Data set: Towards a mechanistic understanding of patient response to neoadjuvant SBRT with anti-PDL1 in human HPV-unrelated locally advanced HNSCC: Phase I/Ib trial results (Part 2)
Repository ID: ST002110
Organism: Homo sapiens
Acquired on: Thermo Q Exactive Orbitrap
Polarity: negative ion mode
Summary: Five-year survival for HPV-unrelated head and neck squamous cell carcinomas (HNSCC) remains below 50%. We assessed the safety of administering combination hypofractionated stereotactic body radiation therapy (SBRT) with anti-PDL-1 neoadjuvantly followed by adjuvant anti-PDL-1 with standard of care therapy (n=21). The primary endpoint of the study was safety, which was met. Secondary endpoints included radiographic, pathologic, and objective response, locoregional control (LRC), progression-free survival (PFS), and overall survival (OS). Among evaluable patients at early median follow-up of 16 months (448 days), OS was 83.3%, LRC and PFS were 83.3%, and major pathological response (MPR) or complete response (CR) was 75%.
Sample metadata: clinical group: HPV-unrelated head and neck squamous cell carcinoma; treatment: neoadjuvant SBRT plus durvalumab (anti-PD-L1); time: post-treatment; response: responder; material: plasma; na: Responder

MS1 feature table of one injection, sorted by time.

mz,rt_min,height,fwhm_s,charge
278.116,3.65,2.6e4,5,-
189.060,3.65,2.6e4,8,-
90.016,3.66,1.8e4,3,-
173.029,3.67,1.8e4,3,-
168.019,3.67,2.2e4,3,-
170.058,3.68,1.8e4,5,-
197.070,3.69,2.3e4,5,-
205.026,3.69,2.0e4,4,-
210.029,3.69,1.8e4,3,-
262.048,3.69,1.8e4,3,-
163.061,3.70,2.1e5,52,-
613.559,3.70,1.3e5,3,1
210.078,3.70,1.2e5,42,-
185.082,3.70,7.9e4,24,-
188.093,3.70,7.1e4,24,-
201.089,3.70,5.5e4,24,-
229.084,3.70,5.5e4,48,-
250.048,3.70,4.2e4,23,-
117.044,3.70,4.0e4,43,-
193.051,3.70,2.5e4,9,-
135.944,3.70,2.3e4,8,-
121.014,3.70,2.4e5,36,-
109.003,3.70,2.4e5,3,-
198.078,3.70,2.3e5,48,-
213.089,3.70,2.2e5,23,-
133.998,3.70,2.2e5,35,-
111.019,3.70,1.9e5,3,-
190.036,3.70,1.9e5,36,-
175.061,3.70,1.9e5,38,-
162.041,3.70,1.7e5,36,-
225.089,3.70,1.6e5,42,-
161.009,3.70,1.6e5,15,-
165.041,3.70,1.5e5,36,-
148.014,3.70,1.5e5,37,-
114.008,3.70,1.5e5,7,-
199.073,3.70,1.5e5,44,-
202.036,3.70,1.4e5,5,-
237.089,3.70,1.3e5,37,-
173.082,3.70,1.3e5,52,-
104.011,3.70,1.2e5,3,-
128.024,3.70,1.2e5,36,-
252.100,3.70,1.2e5,9,-
161.082,3.70,1.1e5,52,-
200.093,3.70,1.1e5,24,-
67.029,3.70,1.1e5,47,-
210.041,3.70,1.1e5,37,-
174.077,3.70,1.0e5,47,-
150.066,3.70,1.0e5,58,-
214.073,3.70,1.0e5,41,-
80.024,3.70,1.0e5,24,-
196.026,3.70,9.8e4,41,-
96.019,3.70,9.7e4,4,-
117.027,3.70,9.3e4,38,-
176.020,3.70,8.8e4,3,-
162.066,3.70,7.9e4,37,-
174.030,3.70,7.5e4,4,-
205.072,3.70,7.5e4,24,-
105.019,3.70,7.4e4,35,-
84.008,3.70,6.9e4,37,-
206.046,3.70,6.9e4,38,-
227.104,3.70,6.9e4,23,-
172.051,3.70,6.8e4,35,-
264.100,3.70,6.6e4,9,-
125.034,3.70,6.5e4,49,-
445.371,3.70,6.3e4,4,-
226.084,3.70,6.2e4,40,-
239.105,3.70,6.2e4,24,-
167.020,3.70,5.8e4,2,-
140.009,3.70,5.5e4,3,-
85.003,3.70,5.1e4,34,-
222.078,3.70,5.0e4,7,-
266.116,3.70,5.0e4,18,-
216.088,3.70,4.9e4,9,-
150.017,3.70,4.9e4,5,-
99.990,3.70,4.8e4,2,-
109.014,3.70,4.7e4,11,-
175.044,3.70,4.7e4,42,-
227.032,3.70,4.5e4,34,-
199.025,3.70,4.3e4,23,-
157.026,3.70,4.2e4,2,-
201.077,3.70,4.1e4,24,-
251.105,3.70,4.1e4,9,-
197.082,3.70,4.0e4,9,-
209.046,3.70,3.9e4,19,-
224.093,3.70,3.9e4,36,-
217.047,3.70,3.9e4,4,-
149.022,3.70,3.8e4,30,-
174.066,3.70,3.8e4,41,-
224.032,3.70,3.8e4,5,-
220.062,3.70,3.7e4,34,-
96.031,3.70,3.6e4,3,-
402.312,3.70,3.5e4,1,-
129.045,3.70,3.4e4,11,-
92.013,3.70,3.4e4,34,-
91.005,3.70,3.4e4,16,-
126.008,3.70,3.3e4,15,-
226.036,3.70,3.3e4,38,-
189.028,3.70,3.2e4,40,-
162.017,3.70,3.2e4,15,-
188.045,3.70,3.2e4,7,-
178.036,3.70,3.2e4,3,-
170.071,3.70,3.1e4,6,-
124.026,3.70,3.0e4,5,-
213.041,3.70,3.0e4,5,-
291.111,3.70,2.9e4,1,-
236.057,3.70,2.9e4,5,-
289.096,3.70,2.9e4,2,-
164.057,3.70,2.9e4,2,-
134.018,3.70,2.9e4,6,-
231.063,3.70,2.9e4,3,-
174.017,3.70,2.8e4,5,-
255.100,3.70,2.7e4,3,-
185.010,3.70,2.7e4,4,-
291.075,3.70,2.6e4,2,-
239.032,3.70,2.5e4,2,-
329.270,3.71,1.3e5,3,1
107.036,3.71,1.3e5,18,-
319.241,3.71,1.2e5,2,-
321.238,3.71,4.5e4,2,-
92.032,3.71,4.3e4,42,-
165.077,3.71,3.9e4,24,-
127.016,3.71,3.1e4,4,-
149.082,3.71,3.0e4,18,-
104.000,3.71,2.2e4,3,-
148.070,3.72,3.4e4,8,-
278.116,3.72,1.9e4,2,-
533.406,3.74,1.0e5,24,-
288.778,3.74,6.0e4,5,-
794.545,3.75,2.2e4,2,-
820.561,3.75,1.7e4,2,-
792.532,3.76,3.5e4,2,-
519.390,3.76,2.1e5,2,1
351.203,3.76,1.1e5,2,-
554.302,3.76,1.0e5,2,-
478.294,3.76,5.6e4,2,-
365.218,3.76,5.4e4,4,-
305.197,3.76,5.1e4,4,-
766.539,3.76,4.1e4,2,-
750.544,3.76,3.4e4,2,-
480.310,3.76,3.4e4,2,-
351.252,3.76,3.3e4,2,-
748.528,3.76,2.9e4,3,-
742.539,3.76,2.6e4,3,-
173.082,3.77,2.4e5,3,-
802.561,3.77,2.0e5,3,1
138.066,3.77,1.8e5,3,-
88.003,3.77,1.7e5,4,-
842.591,3.77,1.7e5,2,1
868.608,3.77,1.6e5,2,1
215.104,3.77,1.3e5,2,-
804.576,3.77,1.3e5,3,1
102.955,3.77,1.3e5,1,-
830.592,3.77,1.1e5,3,1
154.946,3.77,1.0e5,6,-
79.029,3.77,9.2e4,24,-
552.331,3.77,8.8e4,2,1
137.034,3.77,8.2e4,3,-
285.083,3.77,7.6e4,2,-
828.576,3.77,6.4e4,3,1
134.046,3.77,6.3e4,2,-
116.034,3.77,6.2e4,3,-
866.591,3.77,5.5e4,3,1
871.691,3.77,5.3e4,3,1
67.029,3.77,5.1e4,3,-
452.278,3.77,5.1e4,2,-
176.093,3.77,4.9e4,3,-
135.019,3.77,4.9e4,4,-
140.045,3.77,4.8e4,3,-
201.077,3.77,4.7e4,3,-
869.674,3.77,4.4e4,2,-
112.050,3.77,4.1e4,3,-
182.031,3.77,3.7e4,2,-
179.056,3.77,3.4e4,2,-
500.278,3.77,3.4e4,2,-
857.676,3.77,3.3e4,2,-
504.310,3.77,3.1e4,2,-
843.658,3.77,3.1e4,2,-
102.018,3.77,3.0e4,3,-
733.550,3.77,3.0e4,2,-
476.278,3.77,2.9e4,2,-
145.061,3.77,2.6e4,5,-
787.598,3.77,2.6e4,2,-
219.088,3.77,2.6e4,2,-
155.045,3.77,2.5e4,2,-
745.551,3.77,2.2e4,2,-
112.014,3.77,2.2e4,2,-
195.905,3.78,2.2e5,2,-
108.055,3.78,2.2e5,2,-
163.061,3.78,2.2e5,2,-
115.919,3.78,2.1e5,1,-
159.938,3.78,1.9e5,1,-
201.025,3.78,1.8e5,2,-
161.082,3.78,1.8e5,2,-
112.987,3.78,1.7e5,1,-
72.992,3.78,1.7e5,3,-
115.002,3.78,1.7e5,2,-
234.975,3.78,1.7e5,1,-
148.062,3.78,1.6e5,2,-
144.922,3.78,1.5e5,1,-
150.066,3.78,1.5e5,3,-
96.055,3.78,1.3e5,2,-
162.077,3.78,1.3e5,2,-
175.062,3.78,1.2e5,2,-
235.973,3.78,1.2e5,1,-
747.567,3.78,1.2e5,3,1
188.971,3.78,1.1e5,2,-
177.077,3.78,1.1e5,2,-
208.934,3.78,1.1e5,1,-
281.248,3.78,1.1e5,8,1
123.901,3.78,1.1e5,3,-
160.910,3.78,1.0e5,2,-
826.561,3.78,1.0e5,3,1
343.995,3.78,1.0e5,3,-
554.347,3.78,9.8e4,3,1
131.070,3.78,9.6e4,3,-
149.082,3.78,9.3e4,2,-
81.044,3.78,9.2e4,3,-
133.039,3.78,8.9e4,2,-
174.078,3.78,8.7e4,2,-
165.077,3.78,8.6e4,2,-
188.093,3.78,8.5e4,2,-
142.974,3.78,8.3e4,2,-
162.066,3.78,8.1e4,3,-
211.921,3.78,7.8e4,4,-
201.088,3.78,7.8e4,2,-
201.112,3.78,7.6e4,2,-
192.911,3.78,7.2e4,2,-
202.073,3.78,7.1e4,3,-
99.924,3.78,7.1e4,2,-
602.347,3.78,7.0e4,3,-
187.009,3.78,7.0e4,2,-
185.082,3.78,6.8e4,2,-
227.105,3.78,6.7e4,3,-
94.040,3.78,6.6e4,3,-
885.550,3.78,6.3e4,2,-
156.943,3.78,6.3e4,2,-
759.566,3.78,6.3e4,3,1
190.073,3.78,6.0e4,3,-
216.088,3.78,5.7e4,3,-
135.970,3.78,5.7e4,1,-
151.061,3.78,5.7e4,2,-
854.591,3.78,5.6e4,3,-
84.008,3.78,5.6e4,2,-
540.367,3.78,5.3e4,3,-
295.807,3.78,5.2e4,3,-
156.056,3.78,5.2e4,3,-
240.100,3.78,5.1e4,3,-
789.613,3.78,4.9e4,3,-
204.088,3.78,4.8e4,3,-
199.073,3.78,4.6e4,2,-
248.973,3.78,4.5e4,1,-
125.899,3.78,4.5e4,2,-
132.867,3.78,4.4e4,2,-
180.077,3.78,4.4e4,2,-
202.109,3.78,4.4e4,3,-
178.061,3.78,4.3e4,2,-
864.576,3.78,4.1e4,3,-
191.093,3.78,4.1e4,2,-
243.100,3.78,4.1e4,2,-
214.109,3.78,3.9e4,2,-
266.116,3.78,3.9e4,3,-
814.561,3.78,3.7e4,2,1
232.924,3.78,3.7e4,3,-
230.104,3.78,3.7e4,3,-
205.072,3.78,3.6e4,2,-
218.104,3.78,3.5e4,2,-
215.092,3.78,3.5e4,3,-
228.089,3.78,3.5e4,2,-
538.315,3.78,3.4e4,3,-
192.958,3.78,3.3e4,1,-
122.071,3.78,3.2e4,3,-
192.077,3.78,3.2e4,4,-
166.061,3.78,3.2e4,3,-
174.066,3.78,2.9e4,4,-
193.072,3.78,2.9e4,2,-
253.217,3.78,2.8e4,13,-
221.082,3.78,2.7e4,2,-
199.097,3.78,2.6e4,3,-
189.112,3.78,2.6e4,4,-
138.018,3.78,2.3e4,9,-
588.330,3.78,2.3e4,2,-
130.956,3.78,2.1e4,3,-
229.108,3.78,2.1e4,3,-
231.937,3.78,2.1e4,3,-
852.610,3.78,1.7e4,2,-
118.924,3.78,2.4e5,4,-
171.067,3.78,2.0e5,2,-
157.051,3.78,1.9e5,3,-
159.066,3.78,1.9e5,3,-
146.071,3.78,1.6e5,3,-
298.807,3.78,1.5e5,4,-
186.078,3.78,1.4e5,2,-
134.071,3.78,1.4e5,2,-
241.144,3.78,1.3e5,2,-
144.056,3.78,1.2e5,3,-
135.893,3.78,1.2e5,2,-
174.953,3.78,1.2e5,3,-
171.102,3.78,1.2e5,7,-
160.934,3.78,1.2e5,1,-
172.062,3.78,1.2e5,2,-
197.901,3.78,1.1e5,1,-
213.089,3.78,1.1e5,2,-
200.093,3.78,1.1e5,2,-
165.018,3.78,1.1e5,2,-
274.879,3.78,1.0e5,1,-
198.078,3.78,8.6e4,2,-
225.089,3.78,8.5e4,2,-
210.930,3.78,8.0e4,2,-
189.077,3.78,7.8e4,3,-
160.062,3.78,6.7e4,2,-
229.144,3.78,6.4e4,2,-
132.899,3.78,6.3e4,2,-
131.035,3.78,6.1e4,2,-
149.046,3.78,5.9e4,3,-
215.128,3.78,5.7e4,3,-
158.071,3.78,5.3e4,3,-
225.185,3.78,5.2e4,2,-
239.105,3.78,5.2e4,3,-
212.926,3.78,4.8e4,2,-
145.086,3.78,4.7e4,5,-
119.035,3.78,4.7e4,2,-
315.181,3.78,4.7e4,2,-
279.233,3.78,4.5e4,7,-
253.809,3.78,4.5e4,5,-
144.976,3.78,4.2e4,3,-
164.082,3.78,3.9e4,3,-
93.044,3.78,3.5e4,8,-
227.128,3.78,3.0e4,2,-
254.116,3.78,2.8e4,3,-
228.100,3.78,2.5e4,10,-
176.082,3.78,2.3e4,3,-
253.121,3.78,2.3e4,1,-
169.086,3.78,2.2e4,7,-
231.087,3.78,2.1e4,6,-
243.123,3.78,2.0e4,5,-
852.575,3.78,1.7e4,2,-
277.051,3.78,1.7e4,3,-
242.176,3.79,1.7e5,2,-
243.160,3.79,9.8e4,2,-
240.160,3.79,5.2e4,3,-
171.019,3.79,3.9e4,18,-
241.217,3.79,2.0e4,19,-
174.040,3.79,7.7e4,4,-
231.123,3.79,6.3e4,6,-
227.201,3.79,4.7e4,14,-
180.940,3.79,4.3e4,2,-
201.149,3.79,4.1e4,5,-
199.133,3.79,3.9e4,2,-
88.039,3.79,3.8e4,4,-
185.117,3.79,3.7e4,6,-
359.171,3.79,3.6e4,6,-
269.176,3.79,3.6e4,2,-
275.054,3.79,3.4e4,4,-
257.176,3.79,3.2e4,3,-
271.192,3.79,2.9e4,2,-
273.171,3.79,2.2e4,2,-
138.969,3.79,1.8e4,2,-
177.948,3.79,1.6e4,3,-
73.028,3.80,1.3e5,21,-
283.191,3.80,1.2e5,2,-
282.207,3.80,1.0e5,2,-
173.117,3.80,9.7e4,4,-
187.133,3.80,9.0e4,4,-
156.996,3.80,6.4e4,4,-
347.003,3.80,4.0e4,22,-
130.086,3.80,3.9e4,7,-
293.176,3.80,3.8e4,2,-
213.149,3.80,2.7e4,2,-
217.144,3.80,2.5e4,5,-
156.000,3.80,2.5e4,20,-
123.968,3.80,2.2e4,2,-
160.976,3.80,2.1e4,3,-
112.936,3.80,1.8e4,2,-
174.991,3.81,4.2e4,3,-
285.989,3.81,2.7e4,6,-
131.016,3.81,1.3e4,3,-
176.948,3.82,1.9e5,4,-
236.916,3.82,1.1e5,4,-
540.331,3.82,4.0e4,7,-
231.160,3.82,3.9e4,5,-
196.885,3.82,3.6e4,4,-
98.954,3.82,3.4e4,4,-
243.196,3.82,2.9e4,4,-
158.126,3.82,2.9e4,5,-
118.941,3.82,2.7e4,4,-
227.165,3.82,2.2e4,3,-
201.904,3.82,2.2e4,22,-
237.915,3.82,1.6e4,4,-
203.904,3.82,1.4e4,19,-
104.034,3.82,1.4e4,5,-
164.888,3.82,2.2e4,5,-
203.947,3.82,1.4e4,7,-
292.900,3.82,1.4e4,2,-
316.890,3.83,1.6e4,8,-
167.019,3.83,1.6e4,12,-
171.138,3.84,1.0e5,4,-
238.911,3.84,8.6e4,5,-
271.228,3.84,5.2e4,5,-
204.903,3.84,2.9e4,22,-
241.074,3.84,2.8e4,14,-
